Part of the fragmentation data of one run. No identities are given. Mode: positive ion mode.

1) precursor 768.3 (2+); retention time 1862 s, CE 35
658.3 5
677.7 5
678.5 6
687.0 14
730.7 6
736.7 5
740.1 11
741.7 6
744.3 4
745.6 14
746.4 6
750.5 54
751.5 15
754.5 66
755.4 11
759.4 100
760.0 73
940.2 6

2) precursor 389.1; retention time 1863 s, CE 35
241.2 5
242.2 4
260.2 4
271.1 5
300.0 6
345.1 100
353.0 6
356.6 9
357.3 6
366.5 4
367.2 6
370.4 13
371.2 37
373.8 6
379.5 10
380.3 6
381.2 6
382.9 4

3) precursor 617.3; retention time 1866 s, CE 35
480.1 12
498.1 18
599.2 100

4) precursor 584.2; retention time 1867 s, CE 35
325.1 100
436.2 8
437.2 5
454.1 76
455.2 5
509.2 3
566.2 13

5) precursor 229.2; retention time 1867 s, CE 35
69.8 4
86.0 7
115.9 100

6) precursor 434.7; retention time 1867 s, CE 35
213.1 3
226.1 6
298.0 3
308.2 3
313.3 6
326.1 63
327.1 7
328.7 18
331.2 100
332.2 3
377.2 2
382.2 5
416.1 5
417.1 8
425.6 9

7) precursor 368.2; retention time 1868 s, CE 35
206.1 4
207.2 3
211.0 12
230.8 9
248.1 4
249.0 17
252.1 5
287.1 11
315.0 100
324.1 4
327.3 4
332.7 18
345.5 3
350.0 9
350.9 12
358.7 10
359.4 4
361.8 6

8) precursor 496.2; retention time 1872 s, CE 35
235.1 27
359.2 2
478.2 100

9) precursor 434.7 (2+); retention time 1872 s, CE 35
226.1 8
308.2 3
313.3 7
326.1 59
327.2 3
328.8 16
331.2 100
332.2 4
382.2 6
416.1 4
417.1 6
425.7 5
538.2 78
539.3 5
543.3 100
544.1 12
656.4 7
763.3 3

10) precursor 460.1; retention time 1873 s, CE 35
146.9 100
212.4 3
298.1 2
313.2 3
328.2 2
338.3 5
338.9 58
441.1 6
442.2 8
450.6 2

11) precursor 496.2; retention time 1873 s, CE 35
235.0 14
236.1 13
479.2 100

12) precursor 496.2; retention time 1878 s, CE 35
235.1 25
359.2 3
478.2 100

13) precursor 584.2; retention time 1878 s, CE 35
325.1 100
436.1 8
437.2 4
454.1 73
455.2 5
509.3 2
565.7 3
566.3 9

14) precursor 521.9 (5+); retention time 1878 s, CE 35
388.2 12
416.8 53
417.4 20
470.4 14
476.2 45
482.2 17
503.1 11
509.0 13
509.7 14
511.6 40
538.5 25
557.9 12
582.0 100
586.4 20
592.5 18
614.6 19
658.5 13
713.9 11

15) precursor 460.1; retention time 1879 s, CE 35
147.0 100
213.2 3
272.0 2
298.1 3
312.4 2
327.6 3
328.3 3
338.9 59
431.6 2
436.3 3
439.5 2
441.3 9
442.3 12
443.2 2
450.8 5

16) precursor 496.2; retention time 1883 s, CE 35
235.0 27
423.4 16
437.4 19
446.1 7
446.8 3
472.7 3
473.5 2
478.2 100
486.7 4
487.5 3

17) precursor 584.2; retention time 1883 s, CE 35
325.1 100
436.2 7
437.3 5
454.1 81
455.1 6
509.3 4
566.2 11

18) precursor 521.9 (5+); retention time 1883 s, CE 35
410.1 15
416.9 84
476.1 45
482.2 23
505.0 12
510.9 15
511.7 82
538.4 15
557.6 18
581.9 100
582.8 13
586.0 20
591.8 15
592.8 17
614.5 21
615.1 12
646.6 13
794.7 17

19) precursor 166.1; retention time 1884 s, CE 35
119.9 100
148.9 5

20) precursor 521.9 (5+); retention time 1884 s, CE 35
416.9 70
472.8 14
476.1 46
482.3 28
492.5 15
505.3 11
509.8 13
511.4 99
557.3 17
582.0 100
582.9 14
586.3 22
592.4 22
609.2 11
614.3 17
646.6 14
649.3 13
785.6 11

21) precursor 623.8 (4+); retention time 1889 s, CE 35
417.0 6
535.1 5
567.2 25
589.5 12
615.1 13
704.2 6
706.8 11
713.1 100
737.7 6
755.8 22
774.2 13
779.4 21
780.1 35
785.8 13
830.4 8
831.2 8
991.3 19
992.3 5

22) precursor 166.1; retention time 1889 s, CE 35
119.9 100
148.9 4

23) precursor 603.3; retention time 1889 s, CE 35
216.1 45
315.1 14
327.2 12
409.4 11
453.1 11
456.3 30
543.4 18
552.1 12
556.5 15
559.2 25
563.4 25
567.2 11
568.5 37
573.3 15
578.9 25
585.1 35
591.6 100
594.6 10

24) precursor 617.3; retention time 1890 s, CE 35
332.5 2
399.3 2
452.3 3
470.2 8
480.2 12
488.5 2
498.1 14
550.1 2
581.3 4
599.2 100
606.2 3

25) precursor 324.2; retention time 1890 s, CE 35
212.1 3
268.1 100

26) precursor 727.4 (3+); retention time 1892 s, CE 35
247.1 5
574.4 5
639.0 4
641.0 5
648.0 100
649.0 6
669.1 3
678.4 7
683.5 7
770.0 4
815.4 4
886.3 42
887.3 17
967.7 73
968.5 11
1017.3 78
1049.5 3
1147.5 5

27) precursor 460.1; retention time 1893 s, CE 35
146.9 100
231.0 3
232.9 2
312.3 7
322.4 2
326.2 2
327.1 4
328.2 2
338.8 42
344.0 3
379.6 2
386.2 3
416.3 2
441.2 3
442.3 12
445.8 2

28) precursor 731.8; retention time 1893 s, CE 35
229.1 6
641.6 7
650.6 16
676.6 9
678.6 5
681.1 5
688.6 5
689.5 5
693.3 14
709.2 23
712.7 6
714.1 37
715.0 14
717.9 62
719.9 6
721.1 6
722.2 9
723.1 100

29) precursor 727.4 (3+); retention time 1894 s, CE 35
247.1 3
443.8 3
574.5 5
638.9 4
640.8 5
648.0 100
658.4 4
678.7 4
683.4 4
783.5 3
815.4 4
833.9 3
886.3 47
887.4 10
967.6 75
1017.1 60
1048.4 6
1147.5 5

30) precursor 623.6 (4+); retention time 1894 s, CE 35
567.1 10
589.5 18
606.6 7
704.1 6
707.0 10
713.1 100
717.3 6
737.6 6
755.8 30
774.0 17
779.7 45
780.7 7
785.9 6
830.8 9
832.4 8
991.2 14
992.0 7
1055.5 7

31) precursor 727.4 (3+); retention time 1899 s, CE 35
574.5 5
641.0 5
648.1 100
649.0 4
678.5 8
683.5 5
705.6 3
815.4 4
834.1 4
886.3 43
887.4 13
900.5 3
967.4 43
968.1 36
1017.2 59
1018.1 11
1048.5 4
1147.4 3

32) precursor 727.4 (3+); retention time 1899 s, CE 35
444.0 4
514.2 3
574.5 3
640.6 4
648.0 100
669.2 4
678.4 9
683.5 7
769.9 4
815.4 5
834.0 5
886.3 56
887.5 10
967.6 68
1017.1 71
1029.5 3
1048.4 5
1147.6 8

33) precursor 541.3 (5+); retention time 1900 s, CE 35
310.6 15
465.4 100
466.0 43
476.2 33
530.9 33
558.5 16
582.9 14
586.1 12
586.8 26
587.4 12
592.3 15
614.6 24
630.5 76
658.0 16
722.5 12
766.3 14
785.7 15
794.6 28

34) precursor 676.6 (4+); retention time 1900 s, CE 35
342.2 12
636.8 13
641.0 39
643.6 21
647.9 80
652.3 24
652.9 22
706.9 19
745.0 22
745.6 34
749.8 9
788.4 28
812.1 18
817.8 100
857.7 10
863.4 29
887.8 15
991.3 18

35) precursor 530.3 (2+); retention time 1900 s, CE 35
288.2 14
298.3 12
358.3 22
383.1 13
397.2 15
400.3 10
483.7 100
486.0 7
492.7 85
493.4 7
512.3 43
521.2 74
562.3 35
622.8 8
626.2 8
629.4 9
867.5 15
885.5 29

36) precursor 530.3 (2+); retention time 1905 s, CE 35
358.2 10
368.4 4
383.1 7
397.2 6
434.2 6
474.8 7
480.2 5
483.6 100
486.1 9
492.7 75
497.6 5
498.2 10
512.3 11
521.3 68
562.3 16
599.3 5
867.3 10
885.5 23

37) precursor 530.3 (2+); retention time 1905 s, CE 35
358.1 4
383.1 3
434.4 2
461.3 2
475.0 2
478.7 3
479.7 2
483.8 100
492.8 71
498.1 6
512.4 8
521.5 58
562.3 11
727.1 4
867.4 11
868.3 5
885.4 17
886.5 4

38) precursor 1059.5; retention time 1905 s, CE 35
351.2 7
480.2 25
487.2 9
498.1 13
581.1 13
599.3 26
699.4 7
709.3 8
717.4 17
780.3 24
798.4 44
867.3 15
885.3 21
948.3 10
949.5 6
966.4 100
984.3 34
1041.4 24

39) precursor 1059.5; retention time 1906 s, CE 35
480.1 15
498.0 17
581.3 14
599.3 26
600.3 17
718.4 18
780.4 18
781.3 28
798.4 29
799.4 34
868.3 14
885.5 16
886.5 19
966.4 48
967.4 100
984.5 16
985.5 36
1042.6 20

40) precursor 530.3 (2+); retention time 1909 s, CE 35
298.2 5
358.2 5
383.1 4
465.3 4
483.7 100
492.6 56
498.0 11
512.1 18
513.0 4
521.3 65
522.3 3
562.4 10
598.7 4
691.3 3
727.0 4
798.5 4
867.4 13
885.4 29

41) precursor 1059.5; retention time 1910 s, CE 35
351.1 12
480.1 20
498.2 15
581.3 11
598.5 8
599.3 27
699.4 10
709.3 9
717.4 20
780.4 30
798.3 38
867.4 11
885.4 27
948.4 10
949.4 11
966.4 100
984.5 33
1041.4 22

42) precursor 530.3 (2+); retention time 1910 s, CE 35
175.0 3
461.2 3
475.0 3
483.7 100
485.0 3
492.8 74
498.1 9
512.6 6
521.4 63
562.3 12
599.7 2
727.2 4
792.5 3
798.1 3
867.3 14
868.3 4
885.3 24
886.5 7

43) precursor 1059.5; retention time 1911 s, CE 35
480.1 15
581.3 14
599.2 20
600.3 22
717.4 14
718.5 17
780.4 19
781.3 26
798.3 24
799.4 27
885.4 13
886.4 28
949.5 16
966.5 47
967.4 100
984.3 13
985.3 43
1042.4 23

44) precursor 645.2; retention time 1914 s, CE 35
267.2 13
285.1 26
303.2 100
421.1 2
447.2 3
465.0 79
482.6 4
483.3 6
484.4 2
583.3 3
626.4 8
627.1 44
628.3 4

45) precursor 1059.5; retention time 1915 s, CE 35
480.1 16
487.4 9
498.1 10
581.3 10
598.8 15
599.4 18
699.3 9
717.2 16
780.4 29
798.4 46
860.2 9
867.3 8
885.4 27
948.2 10
949.3 10
966.3 100
984.3 30
1041.4 18

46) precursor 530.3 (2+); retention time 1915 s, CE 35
397.2 3
475.0 4
479.1 3
480.1 3
483.8 100
492.8 60
498.0 9
512.3 5
513.0 3
521.3 42
521.9 18
562.3 13
563.5 3
727.1 4
867.3 7
868.4 5
885.4 15
886.4 7

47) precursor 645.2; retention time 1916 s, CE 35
267.0 16
268.1 14
285.2 18
286.1 23
303.0 97
304.2 96
465.0 44
466.0 100
483.7 7
484.3 72
513.3 6
566.5 6
584.2 5
615.1 6
626.2 5
628.0 83
629.2 14
630.1 6

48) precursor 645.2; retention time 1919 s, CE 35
267.2 14
285.2 20
303.2 100
421.2 4
465.0 84
483.0 7
583.3 2
627.0 55

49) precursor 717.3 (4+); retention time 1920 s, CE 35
669.9 22
688.2 29
690.7 27
695.1 35
695.9 33
697.6 44
699.4 21
701.8 62
702.4 29
704.2 60
705.9 70
706.7 94
708.5 100
893.8 26
899.1 74
920.6 27
923.2 22
926.6 30

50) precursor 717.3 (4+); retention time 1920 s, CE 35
674.5 14
688.0 16
690.6 16
695.4 37
697.7 32
699.2 15
701.5 34
702.2 43
704.2 56
706.2 100
708.5 49
879.9 19
893.5 26
898.8 42
899.5 33
916.8 25
922.8 26
926.7 31

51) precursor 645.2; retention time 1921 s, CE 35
268.1 8
285.1 11
286.1 16
303.1 69
304.2 69
436.3 4
465.2 29
466.1 74
482.3 6
484.2 68
495.3 6
512.3 5
602.4 5
606.9 6
611.4 11
628.1 100
634.2 4
637.3 7

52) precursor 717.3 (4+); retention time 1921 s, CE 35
681.2 17
686.6 16
691.0 35
695.5 52
697.5 17
698.4 17
701.6 31
702.3 59
704.2 65
705.9 38
706.6 71
708.7 100
893.7 26
899.0 54
899.9 31
917.3 21
922.7 20
926.8 40

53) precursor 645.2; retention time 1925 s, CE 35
267.1 17
285.2 22
303.1 100
447.0 2
465.0 87
483.1 8
626.4 9
627.1 46

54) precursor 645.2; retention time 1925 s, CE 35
267.0 8
268.1 21
285.3 15
286.0 15
288.0 5
303.1 92
304.2 95
322.1 4
465.1 36
466.1 100
484.2 99
512.3 5
584.3 6
601.5 4
614.2 4
628.0 96
628.8 8
629.4 5

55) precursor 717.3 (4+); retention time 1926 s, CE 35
681.0 16
691.1 16
695.2 36
697.7 24
699.6 17
701.4 21
702.1 64
704.6 37
706.2 100
708.6 57
879.5 17
893.2 19
898.6 30
899.3 72
917.1 19
920.7 15
922.9 28
926.6 34

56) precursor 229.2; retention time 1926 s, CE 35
69.8 2
85.9 5
115.9 100

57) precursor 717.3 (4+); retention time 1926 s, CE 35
676.8 23
680.1 24
681.3 22
690.8 29
695.4 46
697.6 37
701.5 30
702.2 63
704.3 84
706.0 95
706.6 62
708.7 100
879.6 22
898.9 67
899.8 37
916.7 35
920.7 22
927.2 21

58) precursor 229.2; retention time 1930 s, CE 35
69.8 3
85.8 5
115.9 100

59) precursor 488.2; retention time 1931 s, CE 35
150.0 15
177.0 23
308.0 18
321.1 16
339.0 100
344.1 2
399.2 2
470.2 4

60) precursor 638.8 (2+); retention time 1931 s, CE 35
346.0 32
347.2 20
417.1 17
476.3 14
494.8 85
495.5 31
507.0 11
552.4 66
604.0 15
618.1 25
621.1 31
630.1 100
631.0 11
732.4 31
817.4 13
860.6 27
1013.4 14
1103.4 10

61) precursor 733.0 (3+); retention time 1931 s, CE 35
609.2 3
627.5 5
633.5 100
657.2 20
680.1 3
718.4 3
721.2 32
750.6 11
786.1 22
850.4 6
851.0 7
901.6 2
949.4 21
950.1 22
984.9 5
985.5 10
997.3 2
1002.6 3

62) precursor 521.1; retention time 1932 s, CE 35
213.9 2
392.0 100
446.0 13
503.0 3

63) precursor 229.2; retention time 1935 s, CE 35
69.8 2
85.9 4
115.9 100

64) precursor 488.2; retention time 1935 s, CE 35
150.0 15
177.0 26
231.0 2
261.0 2
308.1 27
321.1 15
327.1 2
339.1 100
355.1 4
399.2 4
470.3 8
478.8 3

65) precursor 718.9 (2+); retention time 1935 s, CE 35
645.4 6
647.9 100
1190.5 3

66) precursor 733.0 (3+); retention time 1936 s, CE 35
633.4 100
657.1 29
710.3 15
714.3 9
715.3 5
721.2 25
750.4 18
786.1 20
799.9 14
827.3 7
829.2 8
832.9 10
839.2 7
850.6 11
900.9 7
949.5 40
950.2 8
985.0 23

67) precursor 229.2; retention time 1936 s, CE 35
85.9 100
116.9 2
118.0 9
185.1 26
213.0 16

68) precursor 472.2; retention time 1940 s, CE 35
148.0 2
178.0 17
179.1 11
196.0 4
213.1 16
261.1 26
298.2 3
308.2 5
310.3 2
326.1 100
358.2 5
427.2 2
455.2 17

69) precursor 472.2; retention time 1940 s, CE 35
160.9 5
178.0 100
297.1 6
325.1 3
343.1 3
414.7 2
423.4 3
454.2 5

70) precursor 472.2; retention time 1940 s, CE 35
178.0 3
213.1 4
245.1 3
261.2 6
262.2 4
326.2 12
327.2 100
345.1 18
430.2 2
454.4 3
456.1 33
465.1 3

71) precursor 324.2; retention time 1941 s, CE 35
212.0 3
235.0 7
268.1 100

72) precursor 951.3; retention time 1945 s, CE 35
333.1 24
367.3 39
398.4 23
413.4 34
495.2 65
507.6 29
656.5 41
707.5 100
752.8 52
780.5 59
803.3 28
814.4 39
844.6 27
907.5 76
911.5 31
927.5 31
933.4 39
936.7 47

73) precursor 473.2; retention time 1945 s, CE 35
148.0 2
178.1 4
195.9 3
213.0 13
261.1 26
298.0 4
308.2 6
326.1 100
358.1 5
455.1 16

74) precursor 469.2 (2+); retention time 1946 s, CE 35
147.0 12
187.1 4
340.1 4
357.2 10
382.2 2
396.3 6
411.0 4
437.4 3
451.1 12
452.0 3
460.3 38
482.2 3
581.2 19
582.1 3
751.2 9
773.3 5
791.3 100
792.3 10

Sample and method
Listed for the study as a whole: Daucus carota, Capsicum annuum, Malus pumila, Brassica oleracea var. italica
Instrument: LTQ-FT (Thermo Fisher Scientific)
Sample: organism: Spinacia oleracea; isolate: KDRI2022_SE62_KP013; tissue: shoot
Study: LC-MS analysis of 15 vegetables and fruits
